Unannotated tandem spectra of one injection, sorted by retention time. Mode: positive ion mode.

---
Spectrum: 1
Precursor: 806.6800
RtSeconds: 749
peakList:
  - {mz: 123.067, i: 2}
  - {mz: 177.106, i: 2}
  - {mz: 209.126, i: 2}
  - {mz: 212.129, i: 2}
  - {mz: 227.114, i: 2}
  - {mz: 235.093, i: 2}
  - {mz: 285.286, i: 2}
  - {mz: 474.168, i: 2}
  - {mz: 552.518, i: 3}
  - {mz: 579.395, i: 2}
  - {mz: 581.148, i: 2}
  - {mz: 591.370, i: 2}
  - {mz: 603.511, i: 2}
  - {mz: 646.416, i: 4}
  - {mz: 678.405, i: 2}
  - {mz: 679.411, i: 2}
  - {mz: 767.514, i: 2}
  - {mz: 770.470, i: 4}
  - {mz: 772.542, i: 2}
  - {mz: 780.043, i: 3}
  - {mz: 794.258, i: 2}
  - {mz: 806.680, i: 100}

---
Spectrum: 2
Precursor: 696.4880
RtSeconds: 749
peakList:
  - {mz: 138.092, i: 6}
  - {mz: 210.153, i: 33}
  - {mz: 211.166, i: 7}
  - {mz: 222.135, i: 12}
  - {mz: 256.188, i: 6}
  - {mz: 311.295, i: 100}
  - {mz: 312.294, i: 11}
  - {mz: 312.310, i: 27}
  - {mz: 331.232, i: 9}
  - {mz: 420.441, i: 14}
  - {mz: 429.298, i: 6}
  - {mz: 440.266, i: 25}
  - {mz: 458.271, i: 7}
  - {mz: 469.354, i: 46}
  - {mz: 479.228, i: 8}
  - {mz: 481.346, i: 8}
  - {mz: 522.430, i: 15}
  - {mz: 541.348, i: 7}
  - {mz: 549.775, i: 9}
  - {mz: 577.529, i: 6}
  - {mz: 594.749, i: 8}
  - {mz: 636.495, i: 6}

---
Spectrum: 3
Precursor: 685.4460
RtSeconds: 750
peakList:
  - {mz: 109.088, i: 2}
  - {mz: 237.110, i: 1}
  - {mz: 392.914, i: 2}
  - {mz: 397.085, i: 3}
  - {mz: 397.283, i: 2}
  - {mz: 487.266, i: 2}
  - {mz: 490.312, i: 2}
  - {mz: 540.367, i: 2}
  - {mz: 544.406, i: 3}
  - {mz: 545.499, i: 4}
  - {mz: 573.367, i: 2}
  - {mz: 574.459, i: 2}
  - {mz: 598.493, i: 2}
  - {mz: 601.496, i: 2}
  - {mz: 616.985, i: 3}
  - {mz: 627.427, i: 2}
  - {mz: 640.409, i: 2}
  - {mz: 640.425, i: 2}
  - {mz: 645.386, i: 2}
  - {mz: 658.526, i: 2}
  - {mz: 668.418, i: 2}
  - {mz: 685.456, i: 100}

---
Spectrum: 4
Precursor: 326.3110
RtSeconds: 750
peakList:
  - {mz: 57.071, i: 7}
  - {mz: 78.994, i: 10}
  - {mz: 102.093, i: 19}
  - {mz: 119.086, i: 5}
  - {mz: 131.054, i: 5}
  - {mz: 137.058, i: 5}
  - {mz: 158.165, i: 6}
  - {mz: 169.100, i: 5}
  - {mz: 172.171, i: 5}
  - {mz: 172.177, i: 10}
  - {mz: 184.896, i: 4}
  - {mz: 214.162, i: 17}
  - {mz: 243.133, i: 5}
  - {mz: 251.053, i: 7}
  - {mz: 252.976, i: 6}
  - {mz: 256.261, i: 100}
  - {mz: 256.269, i: 30}
  - {mz: 257.262, i: 11}
  - {mz: 257.272, i: 26}
  - {mz: 285.094, i: 14}
  - {mz: 285.117, i: 15}
  - {mz: 285.133, i: 5}

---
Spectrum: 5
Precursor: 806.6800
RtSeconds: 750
peakList:
  - {mz: 235.101, i: 4}
  - {mz: 245.112, i: 2}
  - {mz: 286.200, i: 2}
  - {mz: 383.174, i: 2}
  - {mz: 479.237, i: 2}
  - {mz: 485.738, i: 4}
  - {mz: 517.381, i: 2}
  - {mz: 535.917, i: 3}
  - {mz: 553.161, i: 3}
  - {mz: 555.230, i: 2}
  - {mz: 565.544, i: 5}
  - {mz: 587.304, i: 3}
  - {mz: 590.793, i: 3}
  - {mz: 616.082, i: 2}
  - {mz: 618.344, i: 2}
  - {mz: 633.478, i: 3}
  - {mz: 663.888, i: 2}
  - {mz: 684.437, i: 2}
  - {mz: 781.506, i: 3}
  - {mz: 791.416, i: 2}
  - {mz: 802.328, i: 2}
  - {mz: 806.689, i: 100}

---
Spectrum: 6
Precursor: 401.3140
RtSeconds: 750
peakList:
  - {mz: 95.086, i: 16}
  - {mz: 107.087, i: 16}
  - {mz: 119.090, i: 17}
  - {mz: 121.105, i: 17}
  - {mz: 137.135, i: 16}
  - {mz: 145.098, i: 17}
  - {mz: 147.082, i: 14}
  - {mz: 147.120, i: 42}
  - {mz: 159.116, i: 25}
  - {mz: 171.112, i: 14}
  - {mz: 173.132, i: 20}
  - {mz: 175.115, i: 47}
  - {mz: 205.199, i: 13}
  - {mz: 211.152, i: 15}
  - {mz: 213.163, i: 28}
  - {mz: 219.211, i: 14}
  - {mz: 252.187, i: 15}
  - {mz: 365.323, i: 48}
  - {mz: 365.339, i: 15}
  - {mz: 366.325, i: 18}
  - {mz: 383.333, i: 100}
  - {mz: 384.324, i: 44}

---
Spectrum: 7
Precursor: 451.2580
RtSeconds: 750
peakList:
  - {mz: 89.058, i: 24}
  - {mz: 109.069, i: 22}
  - {mz: 135.009, i: 29}
  - {mz: 151.147, i: 16}
  - {mz: 173.118, i: 26}
  - {mz: 195.103, i: 19}
  - {mz: 218.130, i: 29}
  - {mz: 239.146, i: 34}
  - {mz: 247.035, i: 18}
  - {mz: 269.160, i: 22}
  - {mz: 298.104, i: 22}
  - {mz: 318.098, i: 17}
  - {mz: 329.325, i: 29}
  - {mz: 394.202, i: 17}
  - {mz: 395.216, i: 100}
  - {mz: 395.236, i: 50}
  - {mz: 396.222, i: 21}
  - {mz: 397.213, i: 20}
  - {mz: 407.246, i: 19}
  - {mz: 410.310, i: 22}
  - {mz: 411.221, i: 22}
  - {mz: 411.285, i: 28}

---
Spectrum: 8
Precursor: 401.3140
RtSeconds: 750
peakList:
  - {mz: 81.072, i: 28}
  - {mz: 95.087, i: 50}
  - {mz: 109.103, i: 38}
  - {mz: 133.104, i: 21}
  - {mz: 135.119, i: 40}
  - {mz: 157.100, i: 18}
  - {mz: 159.115, i: 22}
  - {mz: 159.123, i: 17}
  - {mz: 163.149, i: 23}
  - {mz: 175.111, i: 36}
  - {mz: 215.146, i: 16}
  - {mz: 217.194, i: 17}
  - {mz: 229.202, i: 19}
  - {mz: 247.238, i: 22}
  - {mz: 253.191, i: 21}
  - {mz: 253.205, i: 26}
  - {mz: 271.262, i: 17}
  - {mz: 304.278, i: 18}
  - {mz: 341.292, i: 32}
  - {mz: 365.321, i: 41}
  - {mz: 383.331, i: 100}
  - {mz: 384.344, i: 19}

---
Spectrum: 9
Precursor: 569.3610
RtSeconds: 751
peakList:
  - {mz: 117.093, i: 100}
  - {mz: 133.084, i: 81}
  - {mz: 133.088, i: 45}
  - {mz: 169.042, i: 32}
  - {mz: 170.917, i: 35}
  - {mz: 181.159, i: 36}
  - {mz: 211.152, i: 39}
  - {mz: 231.182, i: 49}
  - {mz: 301.174, i: 36}
  - {mz: 344.928, i: 35}
  - {mz: 368.264, i: 36}
  - {mz: 371.232, i: 91}
  - {mz: 383.179, i: 41}
  - {mz: 385.217, i: 41}
  - {mz: 415.345, i: 45}
  - {mz: 433.527, i: 65}
  - {mz: 459.305, i: 43}
  - {mz: 471.418, i: 33}
  - {mz: 485.241, i: 83}
  - {mz: 488.310, i: 52}
  - {mz: 529.380, i: 33}
  - {mz: 552.375, i: 36}

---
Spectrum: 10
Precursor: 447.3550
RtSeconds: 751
peakList:
  - {mz: 97.107, i: 29}
  - {mz: 124.124, i: 21}
  - {mz: 135.113, i: 21}
  - {mz: 149.066, i: 30}
  - {mz: 219.136, i: 40}
  - {mz: 220.180, i: 32}
  - {mz: 241.197, i: 22}
  - {mz: 243.948, i: 25}
  - {mz: 249.143, i: 25}
  - {mz: 252.124, i: 26}
  - {mz: 259.130, i: 45}
  - {mz: 265.176, i: 26}
  - {mz: 280.149, i: 29}
  - {mz: 318.950, i: 35}
  - {mz: 331.191, i: 32}
  - {mz: 342.021, i: 42}
  - {mz: 389.326, i: 43}
  - {mz: 389.344, i: 25}
  - {mz: 406.314, i: 30}
  - {mz: 407.207, i: 29}
  - {mz: 411.285, i: 47}
  - {mz: 447.349, i: 100}

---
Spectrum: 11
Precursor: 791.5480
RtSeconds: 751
peakList:
  - {mz: 101.058, i: 2}
  - {mz: 144.076, i: 1}
  - {mz: 193.200, i: 1}
  - {mz: 229.187, i: 2}
  - {mz: 251.185, i: 1}
  - {mz: 305.124, i: 1}
  - {mz: 337.125, i: 1}
  - {mz: 409.148, i: 2}
  - {mz: 447.202, i: 2}
  - {mz: 517.340, i: 2}
  - {mz: 536.277, i: 2}
  - {mz: 598.369, i: 1}
  - {mz: 620.393, i: 2}
  - {mz: 657.238, i: 2}
  - {mz: 675.376, i: 2}
  - {mz: 678.934, i: 2}
  - {mz: 701.033, i: 2}
  - {mz: 702.384, i: 2}
  - {mz: 724.432, i: 1}
  - {mz: 746.348, i: 1}
  - {mz: 774.599, i: 1}
  - {mz: 791.549, i: 100}

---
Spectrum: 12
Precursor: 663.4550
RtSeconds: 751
peakList:
  - {mz: 83.086, i: 1}
  - {mz: 141.134, i: 1}
  - {mz: 182.968, i: 2}
  - {mz: 234.154, i: 4}
  - {mz: 299.232, i: 2}
  - {mz: 305.216, i: 1}
  - {mz: 341.122, i: 1}
  - {mz: 375.004, i: 1}
  - {mz: 381.296, i: 4}
  - {mz: 382.294, i: 5}
  - {mz: 409.195, i: 2}
  - {mz: 438.293, i: 1}
  - {mz: 441.110, i: 1}
  - {mz: 459.391, i: 1}
  - {mz: 488.332, i: 1}
  - {mz: 491.373, i: 2}
  - {mz: 521.284, i: 2}
  - {mz: 538.342, i: 2}
  - {mz: 603.502, i: 1}
  - {mz: 613.090, i: 1}
  - {mz: 654.340, i: 2}
  - {mz: 663.451, i: 100}

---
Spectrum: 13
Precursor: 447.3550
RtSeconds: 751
peakList:
  - {mz: 83.087, i: 35}
  - {mz: 93.078, i: 70}
  - {mz: 133.102, i: 25}
  - {mz: 137.124, i: 27}
  - {mz: 159.009, i: 34}
  - {mz: 163.146, i: 78}
  - {mz: 207.100, i: 27}
  - {mz: 208.051, i: 64}
  - {mz: 209.088, i: 38}
  - {mz: 229.154, i: 44}
  - {mz: 232.174, i: 47}
  - {mz: 247.205, i: 26}
  - {mz: 297.283, i: 28}
  - {mz: 300.137, i: 37}
  - {mz: 321.223, i: 25}
  - {mz: 349.274, i: 30}
  - {mz: 362.377, i: 28}
  - {mz: 369.296, i: 64}
  - {mz: 372.349, i: 100}
  - {mz: 389.338, i: 28}
  - {mz: 406.332, i: 25}
  - {mz: 407.266, i: 44}

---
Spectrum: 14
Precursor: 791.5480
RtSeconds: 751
peakList:
  - {mz: 176.138, i: 1}
  - {mz: 277.189, i: 1}
  - {mz: 300.302, i: 1}
  - {mz: 320.236, i: 1}
  - {mz: 389.329, i: 1}
  - {mz: 404.361, i: 1}
  - {mz: 440.346, i: 3}
  - {mz: 517.432, i: 2}
  - {mz: 523.698, i: 1}
  - {mz: 551.504, i: 1}
  - {mz: 578.972, i: 1}
  - {mz: 608.052, i: 1}
  - {mz: 653.384, i: 1}
  - {mz: 653.414, i: 2}
  - {mz: 686.695, i: 2}
  - {mz: 690.379, i: 1}
  - {mz: 710.995, i: 1}
  - {mz: 729.682, i: 1}
  - {mz: 731.537, i: 1}
  - {mz: 757.590, i: 1}
  - {mz: 783.515, i: 2}
  - {mz: 791.552, i: 100}

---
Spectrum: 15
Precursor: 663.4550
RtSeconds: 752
peakList:
  - {mz: 121.077, i: 3}
  - {mz: 233.107, i: 3}
  - {mz: 267.156, i: 3}
  - {mz: 277.223, i: 3}
  - {mz: 354.270, i: 7}
  - {mz: 377.207, i: 5}
  - {mz: 381.677, i: 3}
  - {mz: 382.290, i: 7}
  - {mz: 390.751, i: 3}
  - {mz: 409.228, i: 3}
  - {mz: 480.811, i: 3}
  - {mz: 480.930, i: 4}
  - {mz: 552.340, i: 5}
  - {mz: 585.472, i: 4}
  - {mz: 600.303, i: 3}
  - {mz: 604.509, i: 3}
  - {mz: 605.730, i: 6}
  - {mz: 606.657, i: 5}
  - {mz: 623.262, i: 3}
  - {mz: 623.450, i: 3}
  - {mz: 629.471, i: 3}
  - {mz: 663.459, i: 100}

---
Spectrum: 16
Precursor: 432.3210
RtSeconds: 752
peakList:
  - {mz: 55.055, i: 26}
  - {mz: 73.050, i: 32}
  - {mz: 121.099, i: 75}
  - {mz: 141.093, i: 26}
  - {mz: 165.090, i: 34}
  - {mz: 179.975, i: 25}
  - {mz: 201.055, i: 47}
  - {mz: 205.008, i: 24}
  - {mz: 231.191, i: 24}
  - {mz: 232.067, i: 26}
  - {mz: 237.253, i: 54}
  - {mz: 243.107, i: 25}
  - {mz: 249.147, i: 26}
  - {mz: 283.267, i: 100}
  - {mz: 293.215, i: 25}
  - {mz: 315.146, i: 26}
  - {mz: 371.353, i: 26}
  - {mz: 391.274, i: 25}
  - {mz: 391.304, i: 32}
  - {mz: 393.313, i: 33}
  - {mz: 415.324, i: 28}
  - {mz: 416.382, i: 26}

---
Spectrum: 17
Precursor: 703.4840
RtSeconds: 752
peakList:
  - {mz: 219.188, i: 8}
  - {mz: 224.155, i: 3}
  - {mz: 263.115, i: 3}
  - {mz: 319.175, i: 3}
  - {mz: 339.149, i: 7}
  - {mz: 357.072, i: 3}
  - {mz: 430.312, i: 3}
  - {mz: 479.146, i: 5}
  - {mz: 491.228, i: 5}
  - {mz: 501.359, i: 3}
  - {mz: 528.492, i: 4}
  - {mz: 528.518, i: 4}
  - {mz: 563.504, i: 100}
  - {mz: 622.957, i: 3}
  - {mz: 637.844, i: 3}
  - {mz: 641.448, i: 3}
  - {mz: 643.368, i: 4}
  - {mz: 646.441, i: 3}
  - {mz: 651.746, i: 3}
  - {mz: 684.109, i: 3}
  - {mz: 685.938, i: 4}
  - {mz: 691.307, i: 3}

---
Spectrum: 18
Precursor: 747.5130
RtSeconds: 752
peakList:
  - {mz: 127.106, i: 42}
  - {mz: 131.073, i: 65}
  - {mz: 150.095, i: 46}
  - {mz: 157.100, i: 44}
  - {mz: 268.183, i: 48}
  - {mz: 287.122, i: 48}
  - {mz: 339.233, i: 65}
  - {mz: 444.003, i: 42}
  - {mz: 447.386, i: 42}
  - {mz: 487.547, i: 42}
  - {mz: 518.471, i: 42}
  - {mz: 520.855, i: 42}
  - {mz: 585.378, i: 52}
  - {mz: 595.431, i: 100}
  - {mz: 597.087, i: 50}
  - {mz: 631.063, i: 44}
  - {mz: 666.438, i: 46}
  - {mz: 673.436, i: 54}
  - {mz: 687.438, i: 54}
  - {mz: 691.338, i: 44}
  - {mz: 702.466, i: 60}
  - {mz: 734.228, i: 54}

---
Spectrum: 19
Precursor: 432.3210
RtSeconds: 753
peakList:
  - {mz: 100.110, i: 29}
  - {mz: 129.120, i: 35}
  - {mz: 131.045, i: 56}
  - {mz: 144.936, i: 34}
  - {mz: 149.134, i: 32}
  - {mz: 150.107, i: 31}
  - {mz: 163.113, i: 40}
  - {mz: 218.188, i: 31}
  - {mz: 218.199, i: 41}
  - {mz: 232.975, i: 31}
  - {mz: 245.075, i: 35}
  - {mz: 259.168, i: 56}
  - {mz: 296.910, i: 31}
  - {mz: 303.134, i: 53}
  - {mz: 317.139, i: 34}
  - {mz: 349.964, i: 65}
  - {mz: 375.332, i: 31}
  - {mz: 391.265, i: 59}
  - {mz: 391.297, i: 49}
  - {mz: 391.315, i: 100}
  - {mz: 414.336, i: 54}
  - {mz: 415.402, i: 31}

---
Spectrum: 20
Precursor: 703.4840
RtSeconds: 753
peakList:
  - {mz: 123.944, i: 4}
  - {mz: 135.122, i: 5}
  - {mz: 168.114, i: 4}
  - {mz: 184.080, i: 4}
  - {mz: 186.117, i: 4}
  - {mz: 200.140, i: 5}
  - {mz: 261.843, i: 4}
  - {mz: 311.283, i: 4}
  - {mz: 337.143, i: 4}
  - {mz: 349.227, i: 3}
  - {mz: 428.178, i: 4}
  - {mz: 435.229, i: 4}
  - {mz: 510.485, i: 19}
  - {mz: 528.508, i: 6}
  - {mz: 562.544, i: 4}
  - {mz: 563.503, i: 100}
  - {mz: 564.508, i: 4}
  - {mz: 619.418, i: 4}
  - {mz: 621.378, i: 4}
  - {mz: 627.714, i: 5}
  - {mz: 669.409, i: 6}
  - {mz: 686.526, i: 4}

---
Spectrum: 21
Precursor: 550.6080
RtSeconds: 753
peakList:
  - {mz: 138.095, i: 45}
  - {mz: 238.186, i: 100}

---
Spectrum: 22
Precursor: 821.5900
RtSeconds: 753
peakList:
  - {mz: 96.090, i: 4}
  - {mz: 175.135, i: 7}
  - {mz: 186.122, i: 7}
  - {mz: 228.147, i: 3}
  - {mz: 231.041, i: 4}
  - {mz: 276.124, i: 6}
  - {mz: 301.878, i: 5}
  - {mz: 355.275, i: 4}
  - {mz: 393.196, i: 4}
  - {mz: 398.760, i: 4}
  - {mz: 410.114, i: 4}
  - {mz: 425.077, i: 5}
  - {mz: 467.365, i: 4}
  - {mz: 567.182, i: 4}
  - {mz: 639.804, i: 4}
  - {mz: 644.476, i: 4}
  - {mz: 654.403, i: 4}
  - {mz: 666.116, i: 5}
  - {mz: 723.046, i: 4}
  - {mz: 788.025, i: 4}
  - {mz: 804.066, i: 5}
  - {mz: 821.595, i: 100}

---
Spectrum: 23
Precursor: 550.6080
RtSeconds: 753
peakList:
  - {mz: 138.090, i: 100}

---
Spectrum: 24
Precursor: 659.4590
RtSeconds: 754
peakList:
  - {mz: 117.090, i: 54}
  - {mz: 235.174, i: 100}
  - {mz: 273.177, i: 59}
  - {mz: 313.277, i: 57}
  - {mz: 351.282, i: 46}
  - {mz: 399.277, i: 89}
  - {mz: 421.826, i: 93}
  - {mz: 476.277, i: 57}
  - {mz: 476.331, i: 76}
  - {mz: 491.276, i: 85}
  - {mz: 537.362, i: 46}
  - {mz: 543.374, i: 50}
  - {mz: 545.346, i: 48}
  - {mz: 574.352, i: 72}
  - {mz: 577.265, i: 65}
  - {mz: 586.497, i: 48}
  - {mz: 593.282, i: 52}
  - {mz: 601.442, i: 52}
  - {mz: 615.421, i: 48}
  - {mz: 619.346, i: 70}
  - {mz: 622.398, i: 67}
  - {mz: 640.052, i: 80}

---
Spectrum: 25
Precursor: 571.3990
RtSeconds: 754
peakList:
  - {mz: 97.105, i: 40}
  - {mz: 109.064, i: 36}
  - {mz: 133.097, i: 41}
  - {mz: 165.910, i: 56}
  - {mz: 177.120, i: 38}
  - {mz: 184.171, i: 27}
  - {mz: 228.037, i: 58}
  - {mz: 279.204, i: 35}
  - {mz: 302.372, i: 30}
  - {mz: 307.197, i: 74}
  - {mz: 311.184, i: 33}
  - {mz: 313.281, i: 100}
  - {mz: 326.989, i: 35}
  - {mz: 372.233, i: 69}
  - {mz: 401.380, i: 31}
  - {mz: 415.111, i: 37}
  - {mz: 453.258, i: 27}
  - {mz: 460.396, i: 31}
  - {mz: 489.502, i: 44}
  - {mz: 502.783, i: 32}
  - {mz: 504.283, i: 37}
  - {mz: 553.373, i: 37}

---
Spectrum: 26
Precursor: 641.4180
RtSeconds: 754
peakList:
  - {mz: 133.091, i: 55}
  - {mz: 172.099, i: 95}
  - {mz: 175.145, i: 100}
  - {mz: 185.149, i: 53}
  - {mz: 219.095, i: 50}
  - {mz: 228.164, i: 74}
  - {mz: 284.940, i: 68}
  - {mz: 311.300, i: 71}
  - {mz: 351.129, i: 53}
  - {mz: 357.336, i: 55}
  - {mz: 413.378, i: 63}
  - {mz: 416.961, i: 90}
  - {mz: 423.240, i: 68}
  - {mz: 462.929, i: 53}
  - {mz: 498.923, i: 61}
  - {mz: 515.250, i: 63}
  - {mz: 560.885, i: 95}
  - {mz: 574.388, i: 53}
  - {mz: 576.370, i: 100}
  - {mz: 577.382, i: 63}
  - {mz: 598.467, i: 66}
  - {mz: 603.431, i: 53}

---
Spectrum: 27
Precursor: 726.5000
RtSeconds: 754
peakList:
  - {mz: 120.965, i: 63}
  - {mz: 143.087, i: 32}
  - {mz: 164.009, i: 60}
  - {mz: 165.014, i: 58}
  - {mz: 185.117, i: 51}
  - {mz: 233.118, i: 86}
  - {mz: 238.191, i: 43}
  - {mz: 295.020, i: 52}
  - {mz: 301.070, i: 89}
  - {mz: 311.293, i: 58}
  - {mz: 333.098, i: 45}
  - {mz: 378.395, i: 88}
  - {mz: 415.237, i: 43}
  - {mz: 513.433, i: 42}
  - {mz: 514.335, i: 55}
  - {mz: 524.292, i: 40}
  - {mz: 546.392, i: 100}
  - {mz: 584.341, i: 51}
  - {mz: 625.407, i: 43}
  - {mz: 659.509, i: 48}
  - {mz: 685.261, i: 46}
  - {mz: 708.649, i: 48}

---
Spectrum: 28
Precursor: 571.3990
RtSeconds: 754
peakList:
  - {mz: 89.063, i: 45}
  - {mz: 169.053, i: 45}
  - {mz: 199.089, i: 45}
  - {mz: 245.088, i: 72}
  - {mz: 313.028, i: 66}
  - {mz: 331.951, i: 100}
  - {mz: 341.209, i: 47}
  - {mz: 353.236, i: 58}
  - {mz: 439.802, i: 45}
  - {mz: 474.480, i: 58}
  - {mz: 489.293, i: 39}
  - {mz: 503.404, i: 41}
  - {mz: 531.358, i: 46}

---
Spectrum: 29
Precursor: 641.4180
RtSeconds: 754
peakList:
  - {mz: 123.115, i: 52}
  - {mz: 137.137, i: 67}
  - {mz: 147.000, i: 46}
  - {mz: 151.104, i: 85}
  - {mz: 191.186, i: 74}
  - {mz: 247.106, i: 48}
  - {mz: 269.125, i: 72}
  - {mz: 283.260, i: 91}
  - {mz: 284.264, i: 52}
  - {mz: 297.066, i: 98}
  - {mz: 298.222, i: 52}
  - {mz: 397.221, i: 46}
  - {mz: 400.249, i: 72}
  - {mz: 414.400, i: 89}
  - {mz: 484.935, i: 72}
  - {mz: 485.363, i: 70}
  - {mz: 507.478, i: 57}
  - {mz: 586.186, i: 52}
  - {mz: 600.270, i: 61}
  - {mz: 601.398, i: 72}
  - {mz: 624.447, i: 65}
  - {mz: 627.706, i: 100}

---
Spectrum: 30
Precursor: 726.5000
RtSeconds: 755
peakList:
  - {mz: 191.069, i: 52}
  - {mz: 213.124, i: 38}
  - {mz: 281.174, i: 50}
  - {mz: 292.896, i: 43}
  - {mz: 302.194, i: 74}
  - {mz: 312.303, i: 41}
  - {mz: 369.214, i: 50}
  - {mz: 439.211, i: 48}
  - {mz: 441.457, i: 76}
  - {mz: 447.292, i: 60}
  - {mz: 452.309, i: 40}
  - {mz: 497.335, i: 38}
  - {mz: 531.360, i: 57}
  - {mz: 581.349, i: 47}
  - {mz: 610.847, i: 64}
  - {mz: 623.095, i: 45}
  - {mz: 644.963, i: 41}
  - {mz: 684.490, i: 88}
  - {mz: 685.424, i: 100}
  - {mz: 685.459, i: 59}
  - {mz: 691.479, i: 64}
  - {mz: 709.337, i: 40}

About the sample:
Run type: blank
Project: CoverCrop RootExudates LCMS/MS DDA
